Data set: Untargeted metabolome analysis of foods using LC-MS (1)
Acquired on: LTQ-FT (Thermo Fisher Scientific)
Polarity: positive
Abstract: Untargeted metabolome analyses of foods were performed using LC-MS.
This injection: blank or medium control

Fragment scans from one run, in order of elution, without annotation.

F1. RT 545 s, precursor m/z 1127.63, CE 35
m/z  Rel. Int.
1091.93  100

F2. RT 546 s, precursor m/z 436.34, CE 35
m/z  Rel. Int.
279.22  4
354.98  6
356.22  6
390.99  100
419.29  10
436.70  10

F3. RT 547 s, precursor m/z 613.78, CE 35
m/z  Rel. Int.
550.90  100

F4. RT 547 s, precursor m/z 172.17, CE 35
m/z  Rel. Int.
125.82  5
130.80  100
135.81  4
148.75  4
153.99  22

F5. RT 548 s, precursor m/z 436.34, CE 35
m/z  Rel. Int.
389.85  6
391.09  100

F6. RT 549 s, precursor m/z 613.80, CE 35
m/z  Rel. Int.
355.73  100
572.34  94
573.30  35
608.82  92

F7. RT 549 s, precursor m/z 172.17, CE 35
m/z  Rel. Int.
130.78  100
154.02  9

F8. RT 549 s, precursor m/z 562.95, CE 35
m/z  Rel. Int.
458.28  10
502.33  25
516.95  65
517.58  16
544.24  58
557.27  100

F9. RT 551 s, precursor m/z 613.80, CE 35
m/z  Rel. Int.
415.35  16
455.36  100
560.53  19

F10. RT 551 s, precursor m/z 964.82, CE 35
m/z  Rel. Int.
375.53  79
577.05  40
929.49  100

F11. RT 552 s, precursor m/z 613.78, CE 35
m/z  Rel. Int.
353.14  100

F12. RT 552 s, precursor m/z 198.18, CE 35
m/z  Rel. Int.
66.82  16
68.97  56
81.06  32
82.98  90
92.92  19
95.05  35
95.82  10
97.01  88
100.10  12
105.12  18
107.02  60
111.10  43
114.04  58
121.07  47
125.12  10
126.14  10
128.21  31
135.13  11
156.85  100
161.10  9
163.21  18
179.99  47

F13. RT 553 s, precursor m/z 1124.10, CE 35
m/z  Rel. Int.
410.51  100
631.67  65
893.11  69

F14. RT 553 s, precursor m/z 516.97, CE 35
m/z  Rel. Int.
415.30  39
475.89  100
491.84  78

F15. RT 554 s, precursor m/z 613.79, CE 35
m/z  Rel. Int.
499.28  29
507.14  32
568.08  14
594.21  100
595.71  32

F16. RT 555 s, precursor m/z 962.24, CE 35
m/z  Rel. Int.
924.61  43
950.12  100

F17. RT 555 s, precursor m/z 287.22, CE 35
m/z  Rel. Int.
199.28  43
227.13  100
241.07  50

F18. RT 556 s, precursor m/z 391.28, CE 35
m/z  Rel. Int.
148.83  100
149.92  12
178.82  42
262.04  26
278.82  14
280.15  31
362.57  30
374.17  18

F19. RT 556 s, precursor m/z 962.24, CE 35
m/z  Rel. Int.
857.76  100

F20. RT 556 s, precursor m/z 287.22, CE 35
m/z  Rel. Int.
126.83  39
162.92  26
188.95  32
199.40  56
217.20  45
222.89  22
224.99  51
227.04  100
242.31  26
247.04  18
269.34  70

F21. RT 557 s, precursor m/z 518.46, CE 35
m/z  Rel. Int.
413.84  100
472.72  65
492.45  40

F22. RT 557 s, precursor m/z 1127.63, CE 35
m/z  Rel. Int.
1107.91  100

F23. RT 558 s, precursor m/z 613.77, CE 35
m/z  Rel. Int.
231.03  100
447.97  30
473.39  23
515.04  18

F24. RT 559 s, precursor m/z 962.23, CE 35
m/z  Rel. Int.
782.20  30
928.11  100

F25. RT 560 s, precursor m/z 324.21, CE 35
m/z  Rel. Int.
268.16  100

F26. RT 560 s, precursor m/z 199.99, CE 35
m/z  Rel. Int.
109.62  5
153.21  11
158.84  100
174.47  14

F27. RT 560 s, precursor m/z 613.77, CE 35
m/z  Rel. Int.
314.21  84
455.14  50
590.50  92
596.92  100

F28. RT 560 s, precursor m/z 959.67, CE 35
m/z  Rel. Int.
781.03  49
914.31  100

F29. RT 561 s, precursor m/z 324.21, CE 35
m/z  Rel. Int.
268.22  100

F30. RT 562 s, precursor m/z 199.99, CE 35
m/z  Rel. Int.
158.95  100

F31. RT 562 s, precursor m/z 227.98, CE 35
m/z  Rel. Int.
116.03  8
186.93  100
209.21  14

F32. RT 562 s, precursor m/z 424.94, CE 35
m/z  Rel. Int.
133.14  50
201.21  18
271.22  8
288.99  16
311.40  11
322.24  11
366.32  25
367.25  16
374.96  100
382.15  11
394.27  36

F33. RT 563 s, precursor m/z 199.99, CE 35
m/z  Rel. Int.
158.89  100

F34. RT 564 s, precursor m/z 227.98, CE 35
m/z  Rel. Int.
186.91  100
211.17  4

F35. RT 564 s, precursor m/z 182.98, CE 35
m/z  Rel. Int.
141.84  100

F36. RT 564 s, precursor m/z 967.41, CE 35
m/z  Rel. Int.
634.37  100

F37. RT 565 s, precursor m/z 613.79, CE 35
m/z  Rel. Int.
432.21  42
531.39  66
572.39  31
595.40  100

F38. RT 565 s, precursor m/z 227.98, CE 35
m/z  Rel. Int.
186.98  100
209.70  5

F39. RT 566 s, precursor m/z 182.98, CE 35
m/z  Rel. Int.
141.90  100

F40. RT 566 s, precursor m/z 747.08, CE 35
m/z  Rel. Int.
267.03  100
377.80  50

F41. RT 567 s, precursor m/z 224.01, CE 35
m/z  Rel. Int.
182.96  100
200.98  8
207.06  43

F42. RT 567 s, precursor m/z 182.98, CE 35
m/z  Rel. Int.
138.98  6
141.92  100
159.68  5

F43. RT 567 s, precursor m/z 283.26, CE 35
m/z  Rel. Int.
108.85  22
133.02  10
135.21  4
149.17  4
163.12  13
177.04  18
184.67  7
191.09  7
221.12  11
229.57  6
241.62  34
247.20  31
255.17  7
265.20  100
277.04  7

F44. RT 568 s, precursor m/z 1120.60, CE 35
m/z  Rel. Int.
716.63  100
990.13  83

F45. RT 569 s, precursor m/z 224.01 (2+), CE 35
m/z  Rel. Int.
182.89  100
201.00  11
207.16  42
207.82  5

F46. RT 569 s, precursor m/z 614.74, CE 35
m/z  Rel. Int.
462.78  26
499.40  22
542.82  100
597.38  29

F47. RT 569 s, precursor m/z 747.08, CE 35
m/z  Rel. Int.
620.09  13
700.61  30
710.41  20
728.75  100
729.78  15
747.43  63

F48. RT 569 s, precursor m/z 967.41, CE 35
m/z  Rel. Int.
961.15  100

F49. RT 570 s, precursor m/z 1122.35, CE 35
m/z  Rel. Int.
667.44  7
677.75  5
758.38  16
765.61  9
766.75  4
778.30  10
779.21  11
857.98  31
878.18  35
879.32  9
890.06  44
970.14  10
971.24  14
990.04  100
990.99  54
1122.14  56

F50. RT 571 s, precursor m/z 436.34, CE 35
m/z  Rel. Int.
176.84  4
391.10  100

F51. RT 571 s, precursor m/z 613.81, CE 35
m/z  Rel. Int.
358.23  100
608.99  90

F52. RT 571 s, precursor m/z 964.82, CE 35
m/z  Rel. Int.
266.26  100

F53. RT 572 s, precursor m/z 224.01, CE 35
m/z  Rel. Int.
182.95  100
200.92  7
204.14  7
207.10  19
208.14  6
209.31  9

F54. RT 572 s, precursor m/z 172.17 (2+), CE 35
m/z  Rel. Int.
61.94  5
112.95  10
130.86  100
153.98  15
155.12  12
162.93  8
245.06  12

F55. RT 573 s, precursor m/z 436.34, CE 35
m/z  Rel. Int.
260.65  5
391.02  100
418.49  7

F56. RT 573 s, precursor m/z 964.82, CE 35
m/z  Rel. Int.
787.90  100
914.22  86
944.79  87

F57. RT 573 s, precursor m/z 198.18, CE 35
m/z  Rel. Int.
67.03  21
69.02  20
71.03  39
71.88  12
81.00  69
82.54  54
92.91  46
95.10  43
97.05  100
99.95  55
107.07  10
110.18  14
111.14  19
120.85  31
128.11  21
137.18  18
141.16  12
142.34  13
157.00  78
163.31  9
170.09  13
180.15  56

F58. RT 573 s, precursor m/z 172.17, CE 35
m/z  Rel. Int.
130.89  100
148.81  10
153.99  19
155.03  4

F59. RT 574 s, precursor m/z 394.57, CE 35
m/z  Rel. Int.
151.04  33
169.05  37
258.09  58
261.41  100

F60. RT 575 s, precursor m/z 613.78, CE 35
m/z  Rel. Int.
270.16  36
427.21  100
596.63  49
